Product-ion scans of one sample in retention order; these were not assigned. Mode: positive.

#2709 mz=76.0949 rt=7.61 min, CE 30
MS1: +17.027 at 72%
51.0238 [1]
59.0685 [2]
74.0971 [26]
76.0949 [100]

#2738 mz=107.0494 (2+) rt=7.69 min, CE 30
53.0395 [3]
58.0660 [2]
59.0694 [3]
60.0452 [1]
60.0727 [16]
61.0760 [5]
79.0548 [5]
80.0501 [1]
91.0547 [1]
93.0576 [1]
95.0495 [3]
105.0450 [2]
105.0927 [1]
107.0494 [100]

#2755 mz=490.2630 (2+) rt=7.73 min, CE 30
70.0658 [37]
84.0449 [23]
86.0969 [49]
101.0713 [58]
110.0715 [32]
116.0708 [74]
129.1022 [100]
182.0810 [22]
197.1283 [38]
215.1388 [58]
216.1339 [70]
225.1231 [17]
253.1292 [18]
333.2127 [20]

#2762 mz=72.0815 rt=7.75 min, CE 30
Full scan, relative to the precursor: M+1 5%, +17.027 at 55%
55.0551 [5]
57.0582 [1]
70.0658 [1]
72.0815 [100]

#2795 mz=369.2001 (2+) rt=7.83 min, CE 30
70.0659 [52]
84.0449 [15]
84.0813 [21]
86.0969 [12]
88.0220 [15]
110.0715 [36]
116.0708 [100]
129.1022 [17]
146.0269 [49]
147.1127 [11]
156.0766 [12]
194.0302 [24]
262.1217 [10]
288.6660 [10]

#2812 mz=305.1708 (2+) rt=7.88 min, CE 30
70.0659 [58]
72.0815 [100]
84.0813 [36]
86.0969 [32]
110.0715 [40]
116.0708 [73]
129.1022 [56]
144.1018 [31]
151.9833 [46]
156.0767 [37]
160.0425 [50]
184.0425 [26]
227.1022 [30]
287.1232 [26]

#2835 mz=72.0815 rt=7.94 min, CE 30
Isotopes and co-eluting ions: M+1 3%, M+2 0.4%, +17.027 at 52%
55.0551 [11]
56.0585 [1]
57.0581 [2]
70.0659 [2]
72.0814 [100]

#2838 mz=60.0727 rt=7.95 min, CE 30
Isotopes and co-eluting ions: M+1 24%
53.0031 [7]
58.0660 [100]
60.0726 [42]

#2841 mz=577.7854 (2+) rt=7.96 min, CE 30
84.0813 [13]
86.0969 [8]
89.1078 [7]
102.0455 [9]
104.0709 [100]
116.0708 [16]
129.1023 [14]
134.0712 [7]
147.1127 [8]
184.0991 [8]
226.1545 [7]
244.1653 [33]
251.1136 [10]
519.2657 [8]

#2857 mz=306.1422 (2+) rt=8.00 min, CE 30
70.0658 [33]
72.0815 [100]
84.0813 [13]
86.0969 [18]
110.0715 [23]
116.0707 [32]
129.1022 [12]
146.0268 [23]
156.0766 [39]
160.0425 [39]
174.1122 [9]
184.0424 [15]
241.0966 [15]
287.0692 [17]

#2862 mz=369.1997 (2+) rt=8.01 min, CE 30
70.0658 [52]
84.0449 [16]
84.0813 [9]
86.0969 [9]
101.0712 [11]
110.0714 [28]
116.0707 [100]
129.1022 [14]
156.0766 [9]
251.1497 [7]
288.6656 [9]
289.1557 [7]
302.6631 [11]
577.3076 [9]

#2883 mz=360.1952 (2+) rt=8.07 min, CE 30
70.0659 [77]
72.0815 [15]
84.0449 [9]
84.0813 [39]
86.0969 [32]
104.0709 [17]
110.0715 [40]
116.0707 [100]
129.1022 [58]
156.0766 [16]
166.0609 [9]
209.0555 [12]
211.1074 [44]
251.1498 [14]

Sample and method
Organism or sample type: Mus musculus gut microbiota
Instrument: Thermo Q Exactive Orbitrap
Sample: dose: 4 g/L; method: HILIC positive mode; treatment: 13C-cellulose; material: culture medium of fecal microbiota; time: 24 h; matrix: Media
Title: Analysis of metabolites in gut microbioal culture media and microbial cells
